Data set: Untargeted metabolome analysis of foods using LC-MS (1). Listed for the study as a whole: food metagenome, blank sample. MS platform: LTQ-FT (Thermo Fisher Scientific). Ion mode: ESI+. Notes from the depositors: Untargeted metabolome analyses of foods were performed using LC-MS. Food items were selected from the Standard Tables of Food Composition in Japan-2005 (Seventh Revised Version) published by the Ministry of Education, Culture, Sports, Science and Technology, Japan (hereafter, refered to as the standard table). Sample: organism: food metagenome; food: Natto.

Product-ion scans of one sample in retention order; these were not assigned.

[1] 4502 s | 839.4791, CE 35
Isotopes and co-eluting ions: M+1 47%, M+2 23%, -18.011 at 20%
     peak_mz    Intensity
-------------------------
     790.023          100
     613.661           98
     689.972           61
     814.843           58
     738.677           54
     782.862           52
     809.387           49
     826.578           40
     735.508           38
     774.805           37
     677.470           36
     722.204           35
     258.201           35
     708.499           34
     618.507           33
     583.555           33
     769.928           33
     729.516           32
     520.712           31
     800.915           29
     544.082           28
     546.366           25

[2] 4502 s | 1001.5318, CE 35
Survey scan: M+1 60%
     peak_mz    Intensity
-------------------------
     751.484          100
     962.036           69
     341.655           52
     934.816           52
     669.741           51
     984.532           50
     406.700           48
     942.962           47
     918.067           40
     559.862           39
     814.479           39
     919.572           37
     337.187           36
     983.590           35
     856.485           28
     677.600           25
     957.478           22
     870.654           22
     873.619           20
     646.963           18
     581.658           13
     889.368           11

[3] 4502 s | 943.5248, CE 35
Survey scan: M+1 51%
     peak_mz    Intensity
-------------------------
     860.890          100
     910.984           95
     839.154           89
     510.215           84
     916.766           83
     662.880           72
     867.617           68
     830.464           67
     885.040           59
     879.732           56
     802.682           55
     484.284           45
     888.905           44
     658.953           44
     738.521           43
     797.408           42
     681.045           40
     551.132           37
     685.150           34
     925.758           32
     795.296           32
     616.592           28

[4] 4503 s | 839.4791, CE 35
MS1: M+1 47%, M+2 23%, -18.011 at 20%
     peak_mz    Intensity
-------------------------
     775.070          100
     821.793           77
     709.360           72
     826.508           61
     760.247           60
     803.529           55
     782.483           50
     677.599           49
     614.311           49
     651.970           40
     822.746           40
     663.488           39
     710.631           37
     647.961           36
     798.174           36
     641.246           35
     718.699           32
     799.646           29
     769.391           27
     300.970           26
     367.933           25
     497.508           24

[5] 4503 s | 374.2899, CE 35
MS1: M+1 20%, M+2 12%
     peak_mz    Intensity
-------------------------
     356.240          100
     243.088            1

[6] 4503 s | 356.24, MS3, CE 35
     peak_mz    Intensity
-------------------------
     338.379          100
     119.981           24
     310.253           17
     251.322           10
     105.969            8
     292.551            6
     233.393            4
     237.262            4
      87.214            3
     121.807            2
     319.996            2
     102.092            2
     298.274            1

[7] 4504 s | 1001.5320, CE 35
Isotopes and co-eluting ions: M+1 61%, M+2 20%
     peak_mz    Intensity
-------------------------
     911.495          100
     877.619           69
     873.617           68
     725.722           67
     921.582           64
     789.245           56
     969.955           40
     920.906           38
     946.602           38
     737.098           31
     828.604           31
     908.506           30
     752.594           28
     745.611           25
     732.182           24
     800.098           23
     928.892           23
     939.193           22
     426.406           18
     722.645           17
     984.188           12
     568.215           11

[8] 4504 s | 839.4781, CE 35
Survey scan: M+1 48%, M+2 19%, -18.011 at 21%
     peak_mz    Intensity
-------------------------
     822.774          100
     728.300           73
     821.602           55
     712.809           49
     631.857           45
     550.541           39
     766.894           39
     613.394           36
     618.433           34
     752.553           33
     516.304           33
     742.496           31
     681.355           30
     718.531           29
     433.519           24
     751.539           21
     312.069           21
     402.424           21
     741.657           20
     804.672           20
     614.496           19
     761.054           18

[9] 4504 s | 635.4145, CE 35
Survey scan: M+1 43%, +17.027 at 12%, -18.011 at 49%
     peak_mz    Intensity
-------------------------
     323.298          100
     617.354           79
     504.540           50
     520.372           44
     616.665           29
     294.298           29
     245.161           27
     395.012           26
     627.760           25
     577.629           25
     563.023           23
     507.422           23
     423.292           23
     583.214           23
     503.190           20
     536.682           19
     612.942           18
     428.340           18
     339.392           18
     569.454           18
     560.321           17
     445.261           16

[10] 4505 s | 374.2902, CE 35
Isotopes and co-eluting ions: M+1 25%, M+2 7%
     peak_mz    Intensity
-------------------------
     356.229          100

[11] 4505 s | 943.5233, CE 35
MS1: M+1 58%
     peak_mz    Intensity
-------------------------
     926.170          100
     927.148           91
     681.395           83
     835.803           72
     544.169           68
     930.473           66
     871.631           57
     539.298           54
     790.953           54
     441.508           50
     869.589           50
     921.898           49
     798.955           49
     780.730           44
     927.811           43
     752.514           41
     859.221           37
     523.672           36
     783.372           35
     810.840           33
     826.405           32
     891.531           32

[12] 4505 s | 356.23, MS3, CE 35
     peak_mz    Intensity
-------------------------
     338.334          100
     119.986           24
     105.943           10
     251.173            5
     233.288            5
     292.135            3
     102.019            2
     320.067            2
     237.369            2
     310.321            2
     165.143            2
     219.299            1

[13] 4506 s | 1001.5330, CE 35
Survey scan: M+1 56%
     peak_mz    Intensity
-------------------------
     984.730          100
     687.732           62
     940.843           52
     952.760           38
     896.270           37
     935.570           36
     748.051           31
     668.518           31
     983.495           30
     862.386           28
     948.148           25
     951.745           25
     629.625           25
     908.068           24
     685.811           23
     903.516           22
     821.436           20
     595.392           19
     739.542           17
     700.367           17
     967.519           15
     826.886           15

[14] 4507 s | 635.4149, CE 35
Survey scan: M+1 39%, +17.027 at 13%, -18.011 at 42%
     peak_mz    Intensity
-------------------------
     617.093          100
     323.236           65
     622.930           39
     309.353           27
     584.464           22
     559.964           21
     367.212           21
     581.405           18
     599.300           17
     378.037           15
     523.410           15
     618.044           14
     410.065           14
     548.472           13
     479.986           13
     283.049           12
     318.084           12
     563.259           12
     626.690           11
     448.402           10
     528.140           10
     571.543           10

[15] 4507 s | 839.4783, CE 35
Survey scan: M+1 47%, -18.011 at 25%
     peak_mz    Intensity
-------------------------
     820.293          100
     822.549           94
     708.541           87
     614.601           83
     821.732           80
     670.359           51
     678.725           50
     773.786           49
     831.036           47
     727.709           46
     639.451           39
     484.583           37
     599.380           35
     783.478           31
     749.493           29
     366.320           29
     701.641           29
     766.589           24
     578.661           23
     322.327           23
     594.711           22
     505.514           22

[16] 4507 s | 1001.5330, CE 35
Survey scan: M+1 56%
     peak_mz    Intensity
-------------------------
     903.193          100
     985.971           91
     991.819           68
     569.259           56
     870.196           53
     905.489           43
     678.512           43
     705.646           39
     892.133           34
     534.521           31
     601.251           27
     765.663           24
     773.357           24
     854.348           24
     568.198           23
     438.986           22
     793.998           19
     739.043           19
     889.586           18
     828.614           13
     526.992           13
     872.381            8

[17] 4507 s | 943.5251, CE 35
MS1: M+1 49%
     peak_mz    Intensity
-------------------------
     450.043          100
     908.806           92
     570.998           84
     782.529           79
     798.436           78
     711.585           74
     895.225           70
     926.486           70
     750.902           69
     873.727           63
     787.941           55
     871.909           43
     600.473           39
     661.552           34
     764.459           32
     346.328           32
     606.257           32
     812.485           27
     864.430           26
     520.825           24
     885.306           23
     626.670           19

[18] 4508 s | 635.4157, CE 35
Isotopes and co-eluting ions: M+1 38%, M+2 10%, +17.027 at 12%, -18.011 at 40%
     peak_mz    Intensity
-------------------------
     587.516          100
     617.774           91
     323.396           74
     365.123           68
     616.997           62
     245.274           51
     599.825           51
     569.379           34
     523.484           32
     505.390           31
     504.588           30
     562.819           30
     475.794           26
     548.074           26
     423.211           24
     542.585           21
     470.215           20
     294.275           19
     357.033           18
     453.428           18
     312.012           15
     532.784           14

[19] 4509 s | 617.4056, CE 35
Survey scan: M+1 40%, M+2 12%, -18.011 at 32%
     peak_mz    Intensity
-------------------------
     599.523          100
     588.558           42
     547.588           40
     524.779           39
     585.436           21
     391.071           18
     286.969           13
     612.960           13
     245.204           12
     580.761            8
     492.394            5
     236.930            5
     503.494            5
     333.255            4
     366.421            4
     177.189            4

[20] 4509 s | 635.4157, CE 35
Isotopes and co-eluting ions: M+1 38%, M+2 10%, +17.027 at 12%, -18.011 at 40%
     peak_mz    Intensity
-------------------------
     618.947          100
     601.479           97
     625.491           73
     618.036           68
     542.112           68
     323.294           65
     505.501           44
     324.232           42
     582.242           40
     485.255           36
     231.122           36
     624.289           34
     504.724           33
     500.370           29
     548.778           28
     339.220           26
     261.074           26
     403.858           25
     349.275           24
     570.175           23
     561.896           23
     572.489           23

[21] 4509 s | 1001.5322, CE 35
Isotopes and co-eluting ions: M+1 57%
     peak_mz    Intensity
-------------------------
     554.482          100
     928.779           83
     819.780           54
     612.411           37
     690.667           26
     985.464           25
     452.396           24
     587.386           22
     743.926           21
     827.103           19
     556.341           17
     976.428           17
     915.581           16
     401.302           15
     857.624           12
     636.170           12
     704.774           11
     991.823           11
     424.316            8

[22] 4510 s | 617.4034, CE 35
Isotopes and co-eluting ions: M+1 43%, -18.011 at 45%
     peak_mz    Intensity
-------------------------
     585.420          100
     492.214           92
     599.456           59
     608.017           59
     423.492           43
     441.534           27
     529.254           24
     385.286           23
     603.852           23
     551.420           22
     536.432           20
     341.325           14
     549.388           10
     537.450            9
     465.939            9
     515.467            9
     352.384            8
     399.212            7
     375.079            7
     538.131            7
     286.197            7
     452.338            6

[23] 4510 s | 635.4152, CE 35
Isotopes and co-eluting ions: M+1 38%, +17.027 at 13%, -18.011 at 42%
     peak_mz    Intensity
-------------------------
     618.473          100
     491.061           73
     600.989           58
     576.196           46
     570.132           46
     513.621           37
     455.282           32
     442.307           32
     294.276           31
     324.720           27
     472.258           21
     271.231           21
     506.489           21
     328.221           19
     508.455           18
     557.930           18
     272.093           17
     448.299           17
     592.189           16
     379.401           15
     619.223           14
     549.439           14

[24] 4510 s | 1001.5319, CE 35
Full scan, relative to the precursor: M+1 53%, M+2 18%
     peak_mz    Intensity
-------------------------
     967.574          100
     756.214           85
     792.096           42
     879.159           33

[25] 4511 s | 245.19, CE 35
     peak_mz    Intensity
-------------------------
      85.923          100
     227.129           59
     197.146           57
     199.112           46
     217.043           32
     131.969           22
     120.012           11
     199.783            3
     209.043            3
     228.056            2
     189.137            2
     112.906            2
     202.795            2
     175.021            1
     150.952            1

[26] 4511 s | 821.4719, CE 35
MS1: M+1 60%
     peak_mz    Intensity
-------------------------
     802.522          100
     803.570          100
     785.063           62
     789.112           55
     666.759           44
     743.090           36
     524.170           35
     694.177           33
     780.135           32
     804.577           30
     418.288           27
     662.557           27
     773.168           25
     571.354           24
     750.386           24
     309.351           23
     593.366           23
     735.167           22
     588.580           21
     745.755           21
     621.947           21
     370.016           20

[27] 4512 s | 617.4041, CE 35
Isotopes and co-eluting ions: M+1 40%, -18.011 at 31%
     peak_mz    Intensity
-------------------------
     599.461          100
     492.263           74
     585.503           70
     535.184           29
     504.049           28
     589.279           26
     423.454           24
     557.490           20
     508.035           20
     534.427           19
     466.342           16
     605.892           15
     581.368           15
     438.455           14
     471.469           13
     574.000           12
     600.607           12
     345.406           11
     361.104           11
     544.197           11
     430.528           10
     469.498           10

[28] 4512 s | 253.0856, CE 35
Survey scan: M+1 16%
     peak_mz    Intensity
-------------------------
     151.099          100
     235.176           66
     217.256           31
     225.250           17
     207.062           11
     185.026            9
     205.110            9
     238.083            8
     246.902            8
     179.190            8
     235.956            7
     197.112            7
     166.902            6
     175.080            6
     170.086            5
     209.960            5
     128.845            4
     146.993            4
     182.006            4
     226.106            3
     117.978            3
     210.896            3

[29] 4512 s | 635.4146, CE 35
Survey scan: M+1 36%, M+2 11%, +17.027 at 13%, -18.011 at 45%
     peak_mz    Intensity
-------------------------
     601.255          100
     618.474           74
     597.934           55
     323.211           54
     523.593           50
     610.612           46
     591.804           44
     590.077           42
     575.391           39
     582.789           39
     501.242           38
     617.685           37
     553.118           37
     576.562           37
     572.162           36
     599.426           35
     439.234           33
     349.160           31
     537.293           29
     548.598           24
     600.321           23
     521.376           23

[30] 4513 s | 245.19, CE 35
     peak_mz    Intensity
-------------------------
      85.866          100
     227.144           53
     199.024           45
     197.215           41
     217.127           30
     132.024           21
     120.006           14
     228.057            5
     112.948            4
     185.032            3
     200.019            3
     175.157            2
     173.102            2
     133.164            2
     200.831            2
     224.802            1

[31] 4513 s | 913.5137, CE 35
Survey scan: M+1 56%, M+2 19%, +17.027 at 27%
     peak_mz    Intensity
-------------------------
     866.851          100
     703.591           92
     845.586           55
     572.410           54
     833.403           49
     558.454           45
     873.647           44
     774.807           43
     638.146           39
     727.784           31
     599.960           31
     570.498           30
     661.384           30
     609.171           29
     697.634           25
     895.498           22
     406.284           21
     811.071           21
     546.139           20
     767.435           18
     523.105           17
     575.930           17

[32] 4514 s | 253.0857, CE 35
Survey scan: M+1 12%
     peak_mz    Intensity
-------------------------
     150.972          100
     235.127           76
     217.153           42
     225.183           18
     238.119           14
     152.006           10
     197.233            8
     177.215            7
     153.996            6
     139.010            6
     128.970            5
     215.188            4
     211.001            4
     121.020            4
     198.070            4
     157.104            4
     189.071            4
     135.094            4
     178.859            4
     169.220            4
     110.865            4
     206.028            4

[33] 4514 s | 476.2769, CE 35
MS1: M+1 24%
     peak_mz    Intensity
-------------------------
     458.198          100
     335.357           59
     415.212            8
     243.278            2

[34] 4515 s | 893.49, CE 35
     peak_mz    Intensity
-------------------------
     875.626          100
     621.139           75
     594.223           72
     842.662           72
     792.374           55
     847.281           51
     296.210           48
     703.593           46
     874.768           44
     775.405           42
     805.758           40
     469.473           40
     803.338           37
     808.487           36
     738.503           31
     734.989           30
     849.085           30
     839.376           29
     830.963           29
     863.671           28
     679.636           28
     689.314           27

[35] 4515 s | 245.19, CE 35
     peak_mz    Intensity
-------------------------
      85.928          100
     227.098           44
     199.068           41
     197.172           34
     216.999           25
     131.948           18
     120.095           10
     203.127            2
     198.143            2
     199.963            2
     224.144            1
     228.021            1
     105.078            1
     175.115            1

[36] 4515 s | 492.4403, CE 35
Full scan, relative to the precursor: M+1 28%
     peak_mz    Intensity
-------------------------
     474.503          100
     475.486            5
     456.544            2

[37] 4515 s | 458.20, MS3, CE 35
     peak_mz    Intensity
-------------------------
     415.309          100
     261.254           35
     304.343           17
     243.280           15
     154.982            6
     440.404            5
     163.072            3
     205.130            3
     335.749            3
     149.110            3
     359.133            3
     281.044            2
     151.112            2
     214.856            2
     449.161            2
     187.297            2
     238.792            2
     287.352            2
     133.081            2
     321.331            2
     199.278            2
     167.174            1

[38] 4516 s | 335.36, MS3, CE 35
     peak_mz    Intensity
-------------------------
     175.135          100
     160.865           82
     243.382           68
     135.055           65
     162.685           54
     317.345           54
     119.011           47
     158.833           44
     165.150           43
     261.192           40
     120.868           40
     259.140           39
     147.089           36
     145.190           34
     117.087           33
     148.967           32
     225.167           32
     193.030           30
     122.981           30
     173.053           29
     281.510           29
     187.163           27

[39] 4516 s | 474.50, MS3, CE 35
     peak_mz    Intensity
-------------------------
     456.497          100
     395.525           45
     346.377           14
     285.286           14
     255.321           11
     283.178            8
     199.123            7
     175.084            7
     159.148            6
     297.086            6
     161.057            6
     149.211            5
     311.526            5
     430.177            5
     185.108            4
     201.138            4
     177.303            4
     241.146            3
     380.651            3
     203.321            3
     187.103            3
     212.217            3

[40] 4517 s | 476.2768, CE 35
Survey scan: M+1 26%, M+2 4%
     peak_mz    Intensity
-------------------------
     458.250          100
     335.300           48
     415.249            9
     261.082            3
     243.246            2

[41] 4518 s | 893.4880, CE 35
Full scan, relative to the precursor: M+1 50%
     peak_mz    Intensity
-------------------------
     875.444          100
     782.930           35
     653.458           31
     883.962           30
     609.108           29
     815.074           27
     827.915           26
     747.091           24
     771.887           24
     872.553           24
     762.352           23
     783.608           22
     867.363           21
     876.728           19
     731.812           19
     821.001           18
     785.977           18
     743.733           17
     844.648           17
     854.032           16
     502.817           15
     816.472           15

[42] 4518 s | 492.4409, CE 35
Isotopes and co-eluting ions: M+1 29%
     peak_mz    Intensity
-------------------------
     474.504          100
     475.534            2
     456.467            1

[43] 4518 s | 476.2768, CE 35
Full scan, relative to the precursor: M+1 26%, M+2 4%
     peak_mz    Intensity
-------------------------
     459.264          100
     336.351           45
     458.389           20
     335.342           12
     416.297           10
     262.272            5
     415.301            3
     318.284            2
     261.264            2
     434.230            2
     468.675            2
     379.404            1

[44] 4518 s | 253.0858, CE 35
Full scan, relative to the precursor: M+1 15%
     peak_mz    Intensity
-------------------------
     235.266          100
     224.977           88
     150.947           28
     177.109           16
     196.777           12

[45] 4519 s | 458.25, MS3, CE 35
     peak_mz    Intensity
-------------------------
     415.272          100
     261.181           41
     243.269           26
     304.238            9
     154.972            4
     359.258            3
     287.348            3
     440.459            3
     335.425            3
     177.213            3
     334.250            2
     160.992            2
     293.239            2
     275.368            2
     144.980            2
     429.384            2
     233.472            2
     165.340            2
     175.098            2
     135.127            2
     187.163            2
     250.995            1

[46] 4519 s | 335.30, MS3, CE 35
     peak_mz    Intensity
-------------------------
     317.371          100
     177.146           99
     147.181           74
     118.895           70
     121.144           63
     304.511           56
     145.225           53
     187.127           50
     261.173           49
     243.136           43
     299.206           40
     130.994           37
     109.008           35
     125.127           32
     151.164           30
     133.101           26
     135.178           23
     161.245           22
     201.162           21
     173.180           21
     175.017           20
     107.017           19

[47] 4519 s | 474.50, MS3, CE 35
     peak_mz    Intensity
-------------------------
     456.672          100
     285.301           36
     395.506           34
     241.295           20
     257.152           19
     189.006           15
     213.259           15
     299.561           13
     146.948           12
     201.563            7
     255.210            6
     133.243            6

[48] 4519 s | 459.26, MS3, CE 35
     peak_mz    Intensity
-------------------------
     416.294          100
     262.248           25
     244.364           14
     243.385           11
     261.244           11
     305.400            6
     154.950            5
     441.363            4
     257.515            3
     149.949            3
     278.941            2
     234.302            2
     334.130            2
     287.260            2
     246.089            2
     336.509            2
     181.051            2
     163.953            1
     233.249            1
     155.723            1
     135.204            1

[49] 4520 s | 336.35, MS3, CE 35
     peak_mz    Intensity
-------------------------
     318.312          100
     262.182           67
     242.259           55
     145.109           51
     197.238           48
     203.193           35
     158.062           33
     198.252           32
     188.046           30
     202.073           29
     161.296           28
     148.119           28
     147.053           27
     223.245           26
     200.890           24
     122.102           21
     276.297           19
     177.033           18
     117.290           18
     187.097           18
     278.290           18
     101.963           17

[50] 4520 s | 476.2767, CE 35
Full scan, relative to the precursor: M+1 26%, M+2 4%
     peak_mz    Intensity
-------------------------
     458.345          100
     335.328           45
     415.259           11
     261.326            3
     433.267            1

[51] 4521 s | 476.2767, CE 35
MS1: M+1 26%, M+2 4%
     peak_mz    Intensity
-------------------------
     459.233          100
     336.257           48
     458.243           32
     335.293           22
     416.281            9
     415.232            4
     262.315            2
     261.284            2

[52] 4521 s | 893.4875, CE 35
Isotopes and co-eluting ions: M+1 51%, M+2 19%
     peak_mz    Intensity
-------------------------
     835.164          100
     849.905           38
     819.991           38
     466.734           35
     879.544           33
     714.265           33
     775.467           31
     686.835           31
     512.995           28
     857.219           27
     791.941           27
     331.262           27
     418.308           25
     644.031           24
     836.110           22
     740.691           22
     728.391           21
     847.175           21
     456.217           21
     607.481           21
     721.270           20
     875.501           19

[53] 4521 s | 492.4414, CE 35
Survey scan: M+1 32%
     peak_mz    Intensity
-------------------------
     474.496          100
     475.509            7
     456.669            3
     340.321            1

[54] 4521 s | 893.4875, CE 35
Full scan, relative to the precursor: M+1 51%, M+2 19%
     peak_mz    Intensity
-------------------------
     876.671          100
     747.384           51
     762.549           42
     642.662           39
     704.584           37
     679.711           37
     806.082           31
     460.786           29
     632.170           28
     682.280           26
     746.459           26
     780.891           25
     582.446           25
     869.576           22
     838.507           19
     650.741           19
     648.610           18
     568.294           18
     777.818           17
     760.144           16
     570.816           14
     534.786           13

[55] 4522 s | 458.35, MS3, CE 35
     peak_mz    Intensity
-------------------------
     415.327          100
     261.237           45
     304.414           23
     243.245           19
     429.455            7
     440.428            5
     154.938            3
     335.331            3
     274.996            3
     230.976            2
     348.112            2
     259.392            2
     359.390            2
     149.169            2
     161.016            2
     173.349            2
     287.000            2
     165.203            1
     333.257            1
     185.212            1
     376.415            1
     293.218            1

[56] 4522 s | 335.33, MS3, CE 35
     peak_mz    Intensity
-------------------------
     243.150          100
     317.242           93
     173.184           77
     161.184           76
     201.176           66
     146.999           60
     144.997           58
     132.998           55
     135.095           52
     174.949           50
     261.306           48
     108.889           38
     237.375           31
     117.075           28
     158.906           27
     221.160           26
     241.259           25
     187.320           25
     131.142           24
     107.159           24
     149.074           24
     259.398           18

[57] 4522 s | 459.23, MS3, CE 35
     peak_mz    Intensity
-------------------------
     416.298          100
     415.170           59
     262.339           39
     261.363           27
     304.448           16
     305.472           14
     244.142           13
     441.515            8
     243.196            6
     188.230            5
     322.878            5
     336.200            5
     203.272            5
     276.217            4
     345.207            4
     306.948            4
     388.327            3
     196.149            3
     205.028            3
     197.878            3
     288.364            3
     134.915            3

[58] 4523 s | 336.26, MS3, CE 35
     peak_mz    Intensity
-------------------------
     318.346          100
     176.040           69
     116.899           65
     244.169           44
     159.992           41
     125.124           36
     105.990           36
     183.501           35
     189.755           34
     121.970           32
     130.768           32
     161.037           30
     106.967           28
     258.241           28
     144.965           28
     133.089           27
     261.168           27
     136.974           26
     119.195           25
     248.287           24
     300.327           24
     191.506           23

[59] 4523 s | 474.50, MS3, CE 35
     peak_mz    Intensity
-------------------------
     456.566          100
     395.398           52
     346.511           12
     255.284           11
     175.098            8
     203.083            7
     227.213            7
     187.274            7
     283.309            7
     344.385            6
     213.227            6
     189.153            6
     161.056            6
     285.251            6
     173.107            5
     257.108            5
     215.145            4
     159.154            4
     199.166            4
     241.140            4
     147.081            3
     457.580            3

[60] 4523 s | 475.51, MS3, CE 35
     peak_mz    Intensity
-------------------------
     457.664          100
     396.459           35
     199.234           20
     331.417           16
     189.215           14
     135.038           12
     175.233           10
     243.286            9
     188.050            9
     363.508            8
     256.346            7
     439.403            6

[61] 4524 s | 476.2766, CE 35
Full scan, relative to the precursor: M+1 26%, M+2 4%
     peak_mz    Intensity
-------------------------
     459.228          100
     458.222           58
     336.306           51
     335.296           35
     416.328            8
     415.185            7
     261.248            2
     243.165            1
     434.289            1
     262.234            1
     468.444            1
     244.250            1

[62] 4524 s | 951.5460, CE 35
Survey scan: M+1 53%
     peak_mz    Intensity
-------------------------
     476.243          100
     933.664           74
     932.714           26
     482.433           26
     905.697           24
     729.496           21
     913.773           18
     732.191           17
     706.744           17
     820.749           16
     634.045           15
     659.392           15
     467.392           11
     915.723           10
     604.138            8
     600.652            6
     335.091            6
     473.810            5
     795.703            5
     758.909            4

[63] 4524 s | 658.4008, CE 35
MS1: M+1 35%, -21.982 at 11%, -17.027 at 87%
     peak_mz    Intensity
-------------------------
     317.132          100
     640.053           63
     640.972           59
     517.717           39
     544.508           36
     613.355           23
     509.338           19
     427.237           19
     478.714           18
     527.313           17
     592.446           15
     649.424           15
     553.397           15
     588.495           14
     627.327           13
     526.393           12
     623.151           12
     426.476           12
     586.216           11
     518.405           10
     477.383           10
     469.336            9
